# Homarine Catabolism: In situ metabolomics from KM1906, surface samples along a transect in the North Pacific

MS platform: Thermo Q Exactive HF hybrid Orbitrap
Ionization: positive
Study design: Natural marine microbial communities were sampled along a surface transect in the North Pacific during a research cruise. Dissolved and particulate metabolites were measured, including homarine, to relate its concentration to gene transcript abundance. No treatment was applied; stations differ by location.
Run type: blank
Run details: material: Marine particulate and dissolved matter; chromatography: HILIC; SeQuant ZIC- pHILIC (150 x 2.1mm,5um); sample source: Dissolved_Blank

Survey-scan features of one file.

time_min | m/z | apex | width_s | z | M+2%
10.31 | 119.069 | 1.5e5 | 45 | - | -
10.53 | 62.983 | 2.2e5 | 86 | - | -
10.53 | 119.069 | 1.3e5 | 51 | - | -
10.63 | 62.982 | 2.3e5 | 8 | - | -
10.74 | 152.029 | 3.4e5 | 17 | - | -
10.75 | 130.047 | 8.0e5 | 18 | - | -
10.75 | 174.011 | 3.5e5 | 19 | - | -
10.81 | 96.081 | 1.3e5 | 28 | - | -
10.88 | 157.074 | 3.2e6 | 22 | 1 | -
10.88 | 111.069 | 9.3e5 | 20 | - | -
10.88 | 179.074 | 1.5e5 | 15 | - | -
10.88 | 96.081 | 1.2e5 | 12 | - | -
10.88 | 179.056 | 1.1e5 | 20 | - | -
10.89 | 156.077 | 9.9e4 | 29 | - | -
10.92 | 90.056 | 2.3e5 | 19 | - | -
10.94 | 93.074 | 2.8e6 | 19 | 1 | -
10.94 | 137.038 | 1.9e5 | 19 | - | -
11.06 | 367.094 | 2.0e5 | 327 | - | -
11.10 | 62.982 | 2.5e5 | 30 | - | -
11.10 | 98.072 | 1.4e5 | 20 | - | -
11.22 | 123.041 | 1.1e5 | 98 | - | -
11.24 | 294.952 | 9.4e4 | 298 | - | -
11.32 | 309.041 | 1.7e5 | 267 | - | -
11.37 | 112.062 | 2.9e5 | 3 | - | -
11.37 | 119.069 | 1.7e5 | 12 | - | -
11.37 | 96.045 | 9.8e4 | 23 | - | -
11.37 | 85.051 | 8.4e4 | 11 | - | -
11.38 | 75.100 | 1.7e5 | 34 | - | -
11.38 | 96.056 | 8.6e4 | 13 | - | -
11.40 | 98.072 | 1.6e5 | 21 | - | -
11.41 | 86.061 | 1.5e5 | 146 | - | -
11.46 | 453.015 | 4.0e5 | 18 | 1 | -
11.47 | 353.056 | 3.3e6 | 16 | 1 | 2
11.47 | 375.038 | 9.8e5 | 17 | 1 | -
11.47 | 397.020 | 3.4e5 | 17 | 1 | -
11.49 | 352.059 | 9.9e4 | 14 | - | -
11.51 | 431.033 | 4.7e5 | 17 | 1 | -
11.51 | 474.997 | 1.4e5 | 19 | 1 | -
11.52 | 62.061 | 8.9e5 | 451 | 1 | -
11.52 | 96.081 | 1.2e5 | 65 | - | -
11.54 | 60.065 | 2.0e5 | 291 | - | -
11.54 | 75.100 | 1.9e5 | 59 | - | -
11.54 | 141.047 | 1.5e5 | 18 | - | -
11.55 | 64.017 | 4.0e5 | 180 | - | -
11.55 | 103.062 | 1.0e5 | 34 | - | -
11.57 | 103.051 | 2.1e5 | 15 | - | -
11.61 | 62.982 | 2.3e5 | 20 | - | -
11.61 | 90.056 | 2.3e5 | 10 | - | -
11.65 | 100.113 | 1.2e5 | 8 | - | -
11.65 | 117.066 | 1.0e5 | 16 | - | -
11.65 | 99.056 | 8.7e4 | 215 | - | -
11.69 | 356.881 | 1.3e5 | 178 | - | -
11.71 | 278.903 | 2.4e5 | 188 | - | -
11.74 | 106.050 | 1.1e5 | 21 | - | -
11.77 | 365.106 | 1.3e5 | 112 | - | -
11.79 | 62.982 | 2.4e5 | 10 | - | -
11.80 | 76.040 | 2.0e5 | 18 | - | -
11.83 | 164.067 | 1.0e5 | 260 | - | -
11.93 | 62.982 | 2.6e5 | 9 | - | -
11.97 | 100.113 | 1.7e5 | 27 | - | -
12.04 | 139.018 | 4.7e5 | 727 | - | -
12.04 | 180.045 | 8.7e4 | 234 | - | -
12.08 | 218.936 | 1.3e5 | 194 | - | -
12.13 | 140.959 | 8.0e4 | 162 | - | -
12.21 | 100.113 | 1.4e5 | 6 | - | -
12.23 | 144.928 | 8.1e4 | 55 | - | -
12.26 | 300.885 | 8.6e4 | 89 | - | -
12.29 | 100.113 | 1.3e5 | 34 | - | -
12.33 | 123.041 | 1.3e5 | 88 | - | -
12.38 | 96.081 | 1.0e5 | 88 | - | -
12.40 | 72.081 | 2.4e5 | 88 | 1 | -
12.40 | 70.066 | 1.4e5 | 129 | - | -
12.40 | 112.062 | 1.1e5 | 22 | - | -
12.41 | 434.138 | 7.9e4 | 18 | - | -
12.43 | 399.128 | 2.2e5 | 19 | - | -
12.43 | 461.128 | 1.7e5 | 19 | - | -
12.44 | 113.108 | 4.2e5 | 188 | - | -
12.44 | 64.017 | 2.9e5 | 74 | - | -
12.44 | 98.072 | 1.6e5 | 45 | - | -
12.48 | 372.190 | 2.1e6 | 14 | - | -
12.48 | 371.187 | 2.7e5 | 15 | - | -
12.49 | 377.146 | 4.8e6 | 16 | 1 | 3
12.49 | 376.142 | 6.5e5 | 16 | - | -
12.49 | 731.303 | 1.8e5 | 11 | - | -
12.49 | 521.180 | 1.6e5 | 12 | - | -
12.49 | 393.120 | 1.6e5 | 12 | - | -
12.52 | 549.170 | 1.1e5 | 12 | - | -
12.54 | 167.023 | 3.6e5 | 15 | 1 | -
12.55 | 189.005 | 2.1e5 | 17 | - | -
12.55 | 571.152 | 8.8e4 | 12 | - | -
12.57 | 75.100 | 1.6e5 | 18 | - | -
12.62 | 127.025 | 1.2e5 | 15 | - | -
12.63 | 216.995 | 3.2e5 | 14 | 1 | 6
12.63 | 195.013 | 1.6e5 | 14 | - | -
12.65 | 173.031 | 4.4e5 | 16 | 1 | 5
12.65 | 238.976 | 9.2e4 | 12 | - | -
12.74 | 116.107 | 8.9e4 | 496 | - | -
12.82 | 218.936 | 1.2e5 | 75 | - | -
12.82 | 100.113 | 1.1e5 | 551 | - | -
12.82 | 140.959 | 7.8e4 | 70 | - | -
12.85 | 356.881 | 1.1e5 | 55 | - | -
12.85 | 234.918 | 8.8e4 | 66 | - | -
12.87 | 278.903 | 1.9e5 | 69 | - | -
12.87 | 300.885 | 7.7e4 | 67 | - | -
12.90 | 62.982 | 3.4e5 | 102 | - | -
12.90 | 75.100 | 1.5e5 | 18 | - | -
12.91 | 125.071 | 9.5e4 | 4 | - | -
12.91 | 168.946 | 9.1e4 | 70 | - | -
12.94 | 128.954 | 1.2e6 | 95 | - | -
12.96 | 144.928 | 9.8e4 | 75 | - | -
12.98 | 400.888 | 2.5e5 | 94 | - | -
12.98 | 98.072 | 1.6e5 | 16 | - | -
13.20 | 162.929 | 8.7e4 | 95 | - | -
13.29 | 474.894 | 1.0e5 | 96 | - | -
13.37 | 112.062 | 1.3e5 | 3 | - | -
13.37 | 123.041 | 1.3e5 | 83 | - | -
13.53 | 322.910 | 8.8e4 | 94 | - | -
13.53 | 136.022 | 8.5e4 | 533 | - | -
13.58 | 396.916 | 1.7e5 | 96 | - | -
13.58 | 86.061 | 1.0e5 | 28 | - | -
13.65 | 125.071 | 1.1e5 | 54 | - | -
13.65 | 202.922 | 8.2e4 | 74 | - | -
13.70 | 96.081 | 9.4e4 | 30 | - | -
13.91 | 246.965 | 4.0e5 | 18 | 1 | -
13.91 | 391.961 | 1.1e5 | 102 | - | -
13.92 | 92.037 | 3.3e5 | 159 | - | -
13.92 | 470.941 | 1.1e5 | 15 | - | -
13.94 | 287.991 | 2.6e5 | 19 | 1 | -
13.95 | 72.081 | 2.6e5 | 66 | - | -
13.95 | 98.072 | 1.7e5 | 73 | - | -
13.95 | 112.062 | 1.7e5 | 15 | - | -
13.95 | 125.071 | 9.5e4 | 10 | - | -
13.97 | 268.947 | 1.1e5 | 19 | - | -
14.02 | 75.100 | 1.5e5 | 92 | - | -
14.03 | 125.071 | 9.4e4 | 26 | - | -
14.13 | 64.017 | 2.1e5 | 38 | - | -
14.25 | 164.921 | 4.4e5 | 14 | - | -
14.27 | 64.017 | 1.5e5 | 21 | - | -
14.28 | 142.939 | 6.2e5 | 27 | - | -
14.28 | 260.001 | 9.2e4 | 28 | - | -
14.36 | 262.888 | 4.1e5 | 23 | - | -
14.36 | 268.015 | 2.6e5 | 1008 | - | -
14.36 | 95.050 | 1.7e5 | 155 | 1 | -
14.42 | 137.983 | 2.6e5 | 19 | - | -
14.42 | 96.081 | 9.4e4 | 471 | - | -
14.44 | 250.988 | 2.5e6 | 1033 | 1 | -
14.44 | 257.933 | 1.8e5 | 18 | - | -
14.44 | 248.022 | 1.1e5 | 12 | - | -
14.46 | 133.028 | 2.4e5 | 13 | - | -
14.46 | 252.977 | 1.7e5 | 16 | - | -
14.46 | 220.916 | 1.1e5 | 24 | - | -
14.49 | 183.965 | 1.5e5 | 27 | - | -
14.52 | 382.837 | 1.1e5 | 21 | - | -
14.69 | 64.017 | 2.0e5 | 14 | - | -
14.71 | 62.982 | 2.5e5 | 13 | - | -
14.74 | 123.041 | 1.3e5 | 58 | 1 | -
14.77 | 278.903 | 8.7e4 | 46 | - | -
14.78 | 125.071 | 9.5e4 | 36 | - | -
14.93 | 62.982 | 2.7e5 | 16 | - | -
15.04 | 322.910 | 1.0e5 | 186 | - | -
15.07 | 400.888 | 2.4e5 | 186 | - | -
15.08 | 62.982 | 2.4e5 | 25 | - | -
15.13 | 396.916 | 1.9e5 | 187 | - | -
15.26 | 112.062 | 2.9e5 | 12 | - | -
15.26 | 72.081 | 2.6e5 | 51 | 1 | -
15.26 | 125.071 | 1.0e5 | 23 | - | -
15.29 | 100.076 | 2.4e5 | 147 | - | -
15.29 | 75.100 | 1.5e5 | 32 | - | -
15.29 | 86.061 | 1.1e5 | 134 | - | -
15.33 | 95.050 | 1.9e5 | 42 | - | -
15.35 | 119.069 | 2.0e5 | 259 | - | -
15.49 | 98.072 | 2.0e5 | 87 | - | -
15.58 | 474.894 | 9.3e4 | 187 | - | -
15.60 | 139.123 | 1.1e5 | 274 | - | -
15.68 | 75.100 | 1.4e5 | 9 | - | -
15.69 | 391.961 | 1.7e5 | 178 | - | -
15.80 | 75.100 | 1.4e5 | 6 | - | -
15.93 | 119.069 | 1.7e5 | 33 | - | -
16.26 | 113.108 | 3.8e5 | 359 | - | -
16.43 | 75.100 | 1.5e5 | 293 | - | -
16.45 | 72.081 | 2.4e5 | 181 | - | -
16.45 | 112.062 | 1.8e5 | 15 | - | -
16.47 | 111.092 | 1.5e5 | 74 | 1 | -
16.47 | 86.061 | 1.1e5 | 137 | - | -
16.62 | 100.076 | 2.0e5 | 114 | - | -
16.67 | 98.072 | 1.9e5 | 84 | - | -
16.68 | 228.196 | 8.0e4 | 1000 | - | -
16.98 | 92.037 | 2.5e5 | 88 | - | -
17.09 | 62.982 | 2.5e5 | 99 | - | -
17.14 | 98.072 | 1.6e5 | 7 | - | -
17.25 | 98.072 | 1.6e5 | 35 | - | -
17.25 | 111.092 | 1.4e5 | 220 | - | -
17.30 | 144.928 | 8.0e4 | 74 | - | -
17.31 | 162.929 | 9.1e4 | 79 | - | -
17.42 | 128.954 | 9.5e5 | 80 | - | -
17.49 | 137.984 | 9.4e4 | 92 | - | -
17.58 | 62.982 | 2.8e5 | 39 | - | -
17.61 | 202.922 | 8.0e4 | 58 | - | -
17.77 | 100.076 | 1.9e5 | 10 | 1 | -
17.80 | 95.050 | 2.3e5 | 119 | - | -
17.82 | 514.859 | 7.4e5 | 11 | - | -
17.82 | 519.814 | 5.4e5 | 12 | - | -
17.82 | 279.915 | 3.9e5 | 19 | - | -
17.82 | 524.770 | 2.7e5 | 14 | - | -
17.82 | 541.796 | 1.4e5 | 11 | - | -
17.83 | 257.933 | 6.4e6 | 14 | 1 | 2
17.83 | 274.959 | 7.6e5 | 14 | - | -
17.83 | 536.841 | 1.0e5 | 12 | - | -
17.83 | 776.740 | 8.3e4 | 9 | - | -
17.85 | 262.888 | 2.1e6 | 18 | - | -
17.85 | 325.897 | 2.6e5 | 21 | - | -
17.85 | 546.752 | 2.0e5 | 13 | - | -
17.85 | 360.906 | 1.5e5 | 18 | - | -
17.85 | 335.910 | 1.5e5 | 16 | - | -
17.85 | 307.946 | 1.3e5 | 20 | - | -
17.85 | 303.915 | 1.3e5 | 18 | - | -
17.85 | 497.832 | 1.1e5 | 11 | - | -
17.88 | 502.787 | 8.1e4 | 11 | - | -
17.89 | 284.870 | 8.3e5 | 22 | - | -
17.91 | 95.050 | 2.4e5 | 18 | - | -
17.91 | 340.866 | 1.2e5 | 22 | - | -
17.92 | 306.852 | 2.5e5 | 22 | - | -
17.92 | 119.069 | 1.9e5 | 125 | - | -
17.92 | 362.848 | 8.0e4 | 22 | - | -
17.94 | 124.087 | 2.2e5 | 80 | - | -
18.02 | 62.982 | 2.7e5 | 4 | - | -
18.05 | 92.037 | 2.2e5 | 123 | - | -
18.17 | 396.916 | 1.4e5 | 220 | - | -
18.22 | 112.062 | 1.4e5 | 16 | - | -
18.30 | 98.072 | 1.6e5 | 6 | - | -
18.32 | 364.837 | 1.7e5 | 13 | - | -
18.35 | 354.926 | 1.1e5 | 12 | - | -
18.36 | 337.899 | 4.1e5 | 13 | - | -
18.36 | 100.076 | 2.1e5 | 38 | - | -
18.36 | 342.855 | 1.9e5 | 13 | - | -
18.36 | 359.881 | 7.8e4 | 12 | - | -
18.39 | 62.061 | 3.2e5 | 23 | - | -
18.55 | 100.076 | 1.9e5 | 36 | 1 | -
18.58 | 62.061 | 3.0e5 | 20 | - | -
18.90 | 62.061 | 3.1e5 | 10 | - | -
18.96 | 400.888 | 2.0e5 | 241 | - | -
19.02 | 62.061 | 3.0e5 | 9 | - | -
19.10 | 322.910 | 8.7e4 | 219 | - | -
19.13 | 62.061 | 3.0e5 | 4 | - | -
19.27 | 62.061 | 3.0e5 | 22 | - | -
19.27 | 72.081 | 2.1e5 | 64 | - | -
19.27 | 70.066 | 1.2e5 | 31 | - | -
19.32 | 98.072 | 1.7e5 | 73 | - | -
19.35 | 100.076 | 2.2e5 | 36 | - | -
19.35 | 123.041 | 1.7e5 | 258 | - | -
19.35 | 86.061 | 1.0e5 | 50 | - | -
19.48 | 119.069 | 2.0e5 | 74 | - | -
19.63 | 62.061 | 3.1e5 | 6 | - | -
19.65 | 98.072 | 1.7e5 | 19 | - | -
20.04 | 92.037 | 1.8e5 | 93 | - | -
20.10 | 123.041 | 1.6e5 | 21 | - | -
20.12 | 62.061 | 3.0e5 | 27 | - | -
20.13 | 61.040 | 5.5e5 | 433 | - | -
20.20 | 112.062 | 2.2e5 | 12 | - | -
20.21 | 259.148 | 3.9e5 | 112 | 1 | -
20.21 | 100.076 | 2.3e5 | 43 | - | -
20.21 | 98.072 | 1.7e5 | 23 | - | -
20.21 | 95.061 | 8.4e4 | 12 | - | -
20.23 | 124.087 | 1.9e5 | 79 | - | -
20.23 | 96.958 | 1.1e5 | 164 | - | -
20.27 | 119.069 | 2.3e5 | 22 | - | -
20.29 | 70.066 | 1.1e5 | 11 | - | -
20.29 | 86.061 | 9.7e4 | 57 | - | -
20.32 | 119.069 | 2.0e5 | 7 | - | -
20.35 | 123.041 | 1.7e5 | 17 | - | -
20.37 | 62.061 | 3.1e5 | 21 | - | -
20.41 | 98.072 | 1.8e5 | 79 | - | -
20.41 | 142.948 | 1.1e5 | 217 | - | -
20.43 | 124.087 | 1.9e5 | 18 | - | -
20.51 | 278.903 | 1.1e5 | 235 | - | -
20.60 | 62.061 | 2.9e5 | 8 | - | -
20.73 | 97.992 | 3.5e5 | 444 | 1 | -
20.77 | 62.061 | 2.9e5 | 10 | - | -
20.79 | 96.958 | 1.2e5 | 60 | - | -
21.01 | 75.056 | 4.0e5 | 662 | - | -
21.01 | 62.061 | 3.3e5 | 8 | - | -
21.02 | 124.087 | 2.0e5 | 52 | - | -
21.02 | 111.092 | 1.1e5 | 74 | - | -
21.04 | 123.041 | 1.7e5 | 83 | 1 | -
21.08 | 62.061 | 3.0e5 | 13 | - | -
21.44 | 62.061 | 3.0e5 | 8 | - | -
21.49 | 64.017 | 2.0e5 | 244 | - | -
21.55 | 113.108 | 2.7e5 | 18 | - | -
21.58 | 112.062 | 2.8e5 | 7 | - | -
21.58 | 143.040 | 9.0e4 | 174 | - | -
21.60 | 100.076 | 2.4e5 | 92 | - | -
21.66 | 75.100 | 1.2e5 | 75 | - | -
21.68 | 62.061 | 2.9e5 | 20 | - | -
21.69 | 112.062 | 1.3e5 | 19 | - | -
21.74 | 137.984 | 1.5e5 | 238 | - | -
21.74 | 220.925 | 1.1e5 | 165 | - | -
21.82 | 452.881 | 7.9e4 | 98 | 1 | -
21.88 | 62.982 | 4.6e5 | 234 | - | -
21.88 | 203.956 | 1.0e5 | 206 | - | -
21.88 | 274.910 | 9.2e4 | 27 | - | -
21.88 | 218.936 | 8.1e4 | 236 | - | -
21.89 | 113.108 | 3.1e5 | 11 | - | -
21.89 | 164.930 | 1.1e5 | 111 | - | -
21.89 | 136.950 | 7.8e4 | 84 | - | -
21.92 | 128.954 | 2.5e6 | 168 | - | -
21.92 | 202.922 | 2.6e5 | 164 | - | -
21.92 | 234.918 | 2.6e5 | 42 | - | -
21.92 | 168.946 | 2.4e5 | 106 | - | -
21.92 | 162.929 | 2.2e5 | 175 | - | -
21.92 | 144.928 | 1.9e5 | 144 | - | -
21.92 | 96.958 | 1.1e5 | 15 | - | -
